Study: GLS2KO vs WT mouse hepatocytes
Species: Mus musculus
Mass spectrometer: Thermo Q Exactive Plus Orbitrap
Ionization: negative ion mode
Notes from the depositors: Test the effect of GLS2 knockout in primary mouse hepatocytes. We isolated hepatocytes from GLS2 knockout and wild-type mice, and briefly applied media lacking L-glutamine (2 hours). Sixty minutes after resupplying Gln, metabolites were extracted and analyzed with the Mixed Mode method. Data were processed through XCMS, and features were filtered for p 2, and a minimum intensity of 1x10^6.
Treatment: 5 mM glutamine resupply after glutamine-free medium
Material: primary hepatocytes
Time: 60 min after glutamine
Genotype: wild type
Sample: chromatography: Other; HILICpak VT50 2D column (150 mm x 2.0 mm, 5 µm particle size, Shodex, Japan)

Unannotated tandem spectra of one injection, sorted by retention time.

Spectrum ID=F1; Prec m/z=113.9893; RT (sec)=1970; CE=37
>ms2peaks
(72.2916 999),
(85.3938 659)

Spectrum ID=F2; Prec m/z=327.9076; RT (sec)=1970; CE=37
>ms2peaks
(57.0305 98),
(57.3668 96),
(74.3975 108),
(126.9054 999),
(187.3557 103)

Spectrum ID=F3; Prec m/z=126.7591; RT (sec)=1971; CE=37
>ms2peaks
(126.9053 999),
(127.0498 8)

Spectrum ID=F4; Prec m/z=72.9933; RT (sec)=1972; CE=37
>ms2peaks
(71.2939 999),
(72.9931 191)

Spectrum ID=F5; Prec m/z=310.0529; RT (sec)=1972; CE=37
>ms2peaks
(51.6013 138),
(53.6212 135),
(55.8831 138),
(65.7911 136),
(74.7257 131),
(102.0562 999),
(170.0443 563),
(174.0783 300),
(288.6798 138)

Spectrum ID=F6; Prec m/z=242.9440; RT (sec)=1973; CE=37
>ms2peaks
(84.9321 45),
(115.9757 41),
(118.9668 190),
(146.9616 629),
(174.9567 999)

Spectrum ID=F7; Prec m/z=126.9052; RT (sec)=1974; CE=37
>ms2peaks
(126.9055 999)

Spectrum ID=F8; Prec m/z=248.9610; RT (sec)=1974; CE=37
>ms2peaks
(98.9492 483),
(112.9860 999),
(126.9056 47),
(138.9371 44),
(230.8802 48)

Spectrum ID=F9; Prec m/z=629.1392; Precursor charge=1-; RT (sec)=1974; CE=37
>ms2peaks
(78.9592 639),
(96.9698 130),
(121.9684 67),
(151.1487 69),
(322.0450 999),
(339.9807 85),
(521.0522 74)

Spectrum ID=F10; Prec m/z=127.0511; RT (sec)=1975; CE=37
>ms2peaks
(126.9054 999),
(127.0482 5)

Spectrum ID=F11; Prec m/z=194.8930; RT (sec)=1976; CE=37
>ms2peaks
(126.9055 999),
(194.8934 42)

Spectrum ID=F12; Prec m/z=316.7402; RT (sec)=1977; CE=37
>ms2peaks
(81.0291 7),
(112.9861 131),
(126.9053 300),
(137.9923 8),
(180.9735 9),
(316.7404 999)

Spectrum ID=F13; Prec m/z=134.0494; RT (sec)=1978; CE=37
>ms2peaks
(70.5944 59),
(72.2897 124),
(92.0257 98),
(97.7100 64),
(107.0367 432),
(134.0478 999)

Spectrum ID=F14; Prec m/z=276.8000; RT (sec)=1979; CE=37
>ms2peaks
(72.4065 10),
(126.9055 999),
(276.8001 809)

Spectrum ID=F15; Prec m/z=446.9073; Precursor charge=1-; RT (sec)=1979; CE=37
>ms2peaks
(60.8957 99),
(65.9467 87),
(146.9618 228),
(173.0752 99),
(174.9570 999),
(242.9434 194),
(393.4857 106),
(436.4311 94)

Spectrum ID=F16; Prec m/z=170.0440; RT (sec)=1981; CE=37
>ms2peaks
(96.3960 60),
(102.0563 999),
(116.1169 58),
(141.7673 63)

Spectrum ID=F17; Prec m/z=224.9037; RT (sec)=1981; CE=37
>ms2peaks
(126.9055 999),
(224.9034 46)

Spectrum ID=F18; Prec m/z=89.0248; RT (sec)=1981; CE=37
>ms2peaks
(52.0652 187),
(58.0562 194),
(75.9038 186),
(89.0247 999)

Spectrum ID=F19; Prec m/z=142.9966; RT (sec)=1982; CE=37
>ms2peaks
(72.0345 72),
(72.0379 69),
(75.0089 999),
(91.9620 45),
(128.9581 56),
(135.8864 55)

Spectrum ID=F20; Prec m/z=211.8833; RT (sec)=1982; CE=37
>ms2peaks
(50.8220 49),
(60.4559 46),
(63.6336 57),
(65.7611 46),
(72.2026 48),
(73.1479 63),
(76.0242 50),
(82.6911 46),
(103.1893 48),
(121.2172 48),
(126.9054 999),
(144.0671 48)

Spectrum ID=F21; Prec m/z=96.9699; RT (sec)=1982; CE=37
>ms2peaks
(75.9563 120),
(78.9593 999),
(96.9697 153)

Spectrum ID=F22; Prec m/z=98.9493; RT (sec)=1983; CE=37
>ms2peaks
(70.0579 6),
(70.9909 10),
(70.9951 32),
(82.9543 45),
(89.9327 6),
(98.9494 999)

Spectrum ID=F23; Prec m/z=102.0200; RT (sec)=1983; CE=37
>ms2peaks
(67.3560 959),
(80.8780 999),
(96.1183 985)

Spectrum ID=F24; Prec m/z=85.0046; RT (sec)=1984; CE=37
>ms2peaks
(51.2640 177),
(65.7795 175),
(66.9379 187),
(73.6772 185),
(82.0791 172),
(85.0046 999)

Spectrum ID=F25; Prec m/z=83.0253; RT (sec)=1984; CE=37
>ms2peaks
(74.3298 102),
(83.0254 999)

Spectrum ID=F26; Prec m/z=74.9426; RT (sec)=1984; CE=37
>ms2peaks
(72.9933 999)

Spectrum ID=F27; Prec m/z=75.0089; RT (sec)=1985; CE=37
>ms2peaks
(72.9933 69),
(75.0089 999)

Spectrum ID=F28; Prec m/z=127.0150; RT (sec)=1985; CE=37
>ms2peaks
(126.9054 999),
(127.0488 7)

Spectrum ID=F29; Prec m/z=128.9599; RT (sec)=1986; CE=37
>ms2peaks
(58.4320 926),
(66.4821 939),
(82.4384 999),
(104.4528 860),
(113.0014 906)

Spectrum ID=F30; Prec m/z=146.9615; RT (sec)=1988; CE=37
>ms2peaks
(50.9455 825),
(51.9032 845),
(53.0713 979),
(54.0554 821),
(63.9101 846),
(67.0650 818),
(70.9059 813),
(76.9354 880),
(86.0579 813),
(99.8537 831),
(101.9070 893),
(108.9489 806),
(115.9750 999),
(126.0743 851),
(130.0767 952),
(130.0897 857),
(131.0950 881),
(132.9554 810)

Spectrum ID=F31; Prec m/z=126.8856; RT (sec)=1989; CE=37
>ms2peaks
(126.9053 999),
(127.0491 9)

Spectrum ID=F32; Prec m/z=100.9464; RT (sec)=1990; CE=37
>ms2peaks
(54.7057 17),
(56.6575 16),
(71.5558 18),
(72.5647 24),
(84.9514 25),
(93.9994 17),
(100.9464 999)

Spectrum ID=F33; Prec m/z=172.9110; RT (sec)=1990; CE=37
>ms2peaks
(70.0727 21),
(75.0090 999),
(76.9696 28),
(125.9421 26),
(154.9480 599)

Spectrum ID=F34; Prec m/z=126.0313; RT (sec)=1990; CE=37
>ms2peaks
(54.3184 160),
(57.2879 175),
(57.8204 143),
(70.9962 999),
(77.6218 170),
(104.1496 151),
(126.0313 231)

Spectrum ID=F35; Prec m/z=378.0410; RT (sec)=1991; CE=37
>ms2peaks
(102.0565 508),
(112.9857 999),
(170.0438 534),
(371.8499 459)

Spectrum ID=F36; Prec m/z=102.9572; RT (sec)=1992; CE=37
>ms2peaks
(59.0138 999),
(60.5139 830),
(65.6499 899)

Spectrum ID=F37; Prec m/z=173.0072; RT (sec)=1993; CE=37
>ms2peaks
(52.0548 23),
(75.0089 999),
(76.9700 27),
(123.9679 25),
(137.1676 30),
(154.9478 558)

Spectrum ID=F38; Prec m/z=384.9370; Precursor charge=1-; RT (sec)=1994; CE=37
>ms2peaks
(53.8846 67),
(56.1337 79),
(56.6751 68),
(57.0064 68),
(64.7616 71),
(72.5151 148),
(75.3077 69),
(87.1346 73),
(89.5237 76),
(105.7699 83),
(112.9860 999),
(243.7279 79)

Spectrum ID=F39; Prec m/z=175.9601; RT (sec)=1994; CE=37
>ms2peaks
(54.5690 723),
(104.5690 805),
(135.8086 798),
(147.9653 999)

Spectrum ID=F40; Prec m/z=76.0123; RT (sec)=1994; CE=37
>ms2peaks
(65.3945 117),
(72.6866 201),
(73.6746 113),
(76.0123 999)

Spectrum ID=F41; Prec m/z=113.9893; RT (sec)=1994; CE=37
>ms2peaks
(51.9602 968),
(60.2652 999)

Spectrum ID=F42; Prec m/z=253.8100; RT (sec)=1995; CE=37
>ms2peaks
(60.5728 96),
(71.2022 294),
(71.2063 161),
(74.1261 77),
(105.8268 79),
(110.3469 82),
(126.9053 999),
(128.9853 75),
(150.6968 85),
(253.8098 471)

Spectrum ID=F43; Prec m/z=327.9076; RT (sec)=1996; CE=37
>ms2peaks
(53.2223 104),
(54.1241 101),
(126.9053 999),
(134.0529 114),
(147.3134 134),
(160.3817 113),
(196.5580 111)

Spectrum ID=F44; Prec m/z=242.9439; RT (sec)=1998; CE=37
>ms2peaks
(118.9667 109),
(125.1230 44),
(146.9614 630),
(163.0818 47),
(174.9566 999),
(213.2101 42)

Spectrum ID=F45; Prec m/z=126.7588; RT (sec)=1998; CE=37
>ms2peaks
(126.9054 999),
(127.0518 7)

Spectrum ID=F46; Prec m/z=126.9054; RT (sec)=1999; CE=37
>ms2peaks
(126.9054 999),
(127.0475 5)

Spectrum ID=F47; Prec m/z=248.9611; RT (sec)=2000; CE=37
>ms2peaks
(98.9492 209),
(112.9860 999),
(126.9042 49),
(165.0245 48)

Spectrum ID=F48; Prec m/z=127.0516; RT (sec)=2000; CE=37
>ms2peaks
(126.9054 999)

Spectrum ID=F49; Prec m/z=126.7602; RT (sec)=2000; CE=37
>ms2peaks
(126.9053 999),
(127.0500 6)

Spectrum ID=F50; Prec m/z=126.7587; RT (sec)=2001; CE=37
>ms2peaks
(126.9053 999)

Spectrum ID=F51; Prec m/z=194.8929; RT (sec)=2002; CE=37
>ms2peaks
(126.9053 999),
(194.8931 27)

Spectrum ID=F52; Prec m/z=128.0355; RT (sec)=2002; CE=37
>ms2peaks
(60.3989 103),
(70.8961 99),
(89.1456 107),
(94.1674 109),
(104.1437 120),
(120.2580 109),
(128.0359 999)

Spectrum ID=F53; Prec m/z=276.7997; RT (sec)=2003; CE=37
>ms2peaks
(126.9054 999),
(276.8000 759)

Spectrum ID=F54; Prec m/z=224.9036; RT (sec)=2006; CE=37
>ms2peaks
(126.9054 999),
(224.9041 28)

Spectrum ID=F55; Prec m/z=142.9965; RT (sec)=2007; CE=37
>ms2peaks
(50.4530 46),
(75.0089 999),
(83.1215 43),
(99.4237 48),
(105.5538 48),
(138.3056 43),
(140.7896 42),
(141.4017 41)

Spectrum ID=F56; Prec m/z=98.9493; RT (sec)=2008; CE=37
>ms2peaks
(82.9543 53),
(98.9493 999)

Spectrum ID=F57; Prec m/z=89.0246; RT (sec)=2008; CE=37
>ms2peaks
(56.7529 220),
(56.9338 191),
(58.0746 244),
(71.2582 929),
(89.0248 999)

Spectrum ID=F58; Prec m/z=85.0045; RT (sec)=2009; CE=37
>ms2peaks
(65.2053 136),
(70.9939 780),
(74.7620 122),
(85.0046 999)

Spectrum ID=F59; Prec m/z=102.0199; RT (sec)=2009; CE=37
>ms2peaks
(55.0551 966),
(60.7428 999)

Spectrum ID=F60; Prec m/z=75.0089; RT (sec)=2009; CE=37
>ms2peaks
(72.9933 59),
(75.0089 999)

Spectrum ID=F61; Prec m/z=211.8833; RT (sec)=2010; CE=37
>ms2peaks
(95.5673 82),
(101.8406 72),
(126.9053 999),
(175.1342 85),
(203.2700 68)

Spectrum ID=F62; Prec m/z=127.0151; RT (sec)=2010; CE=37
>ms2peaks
(126.9054 999)

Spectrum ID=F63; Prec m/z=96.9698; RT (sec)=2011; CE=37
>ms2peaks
(51.0928 69),
(64.8075 63),
(70.7081 70),
(72.5712 59),
(74.6493 64),
(78.9592 999)

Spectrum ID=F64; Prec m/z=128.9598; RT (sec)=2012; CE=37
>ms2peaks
(61.4101 668),
(70.5498 754),
(90.6406 771),
(106.2768 848),
(109.8091 883),
(116.8622 858),
(118.9091 999)

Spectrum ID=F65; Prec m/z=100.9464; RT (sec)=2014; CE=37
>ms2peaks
(72.5637 31),
(84.9513 32),
(100.9464 999)

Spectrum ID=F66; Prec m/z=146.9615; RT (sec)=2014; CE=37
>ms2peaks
(52.2156 847),
(70.2148 874),
(74.4804 907),
(82.9953 999),
(100.2646 872)

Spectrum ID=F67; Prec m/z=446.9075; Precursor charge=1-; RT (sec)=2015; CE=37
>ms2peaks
(53.4680 86),
(67.6531 102),
(73.2699 88),
(76.4892 88),
(94.8285 85),
(106.3615 94),
(112.5570 99),
(146.9618 220),
(174.9568 999),
(230.6770 89),
(230.7973 90)

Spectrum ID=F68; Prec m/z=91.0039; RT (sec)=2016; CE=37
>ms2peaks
(72.0794 492),
(72.4350 999),
(81.9608 591)

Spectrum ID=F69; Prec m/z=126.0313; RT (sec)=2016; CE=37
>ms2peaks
(70.8853 718),
(72.5638 999),
(72.5673 890),
(77.3672 638),
(82.4259 672),
(100.3780 673),
(126.0315 820)

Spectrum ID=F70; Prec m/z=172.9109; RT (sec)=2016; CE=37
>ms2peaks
(75.0089 999),
(84.0974 28),
(136.9699 24),
(154.9479 674)

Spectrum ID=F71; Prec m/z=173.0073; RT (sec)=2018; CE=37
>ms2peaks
(72.9655 34),
(75.0089 999),
(154.9479 447)

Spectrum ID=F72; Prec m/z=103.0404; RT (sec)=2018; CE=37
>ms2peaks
(52.5901 428),
(72.4176 999),
(80.3862 508),
(87.1961 476),
(87.6390 456)

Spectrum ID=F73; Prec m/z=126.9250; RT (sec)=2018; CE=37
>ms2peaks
(126.9052 999),
(127.0515 6)

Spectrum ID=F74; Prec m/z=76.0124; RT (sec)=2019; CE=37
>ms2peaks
(54.3237 142),
(54.5113 144),
(72.2867 221),
(72.2900 179),
(76.0125 999)
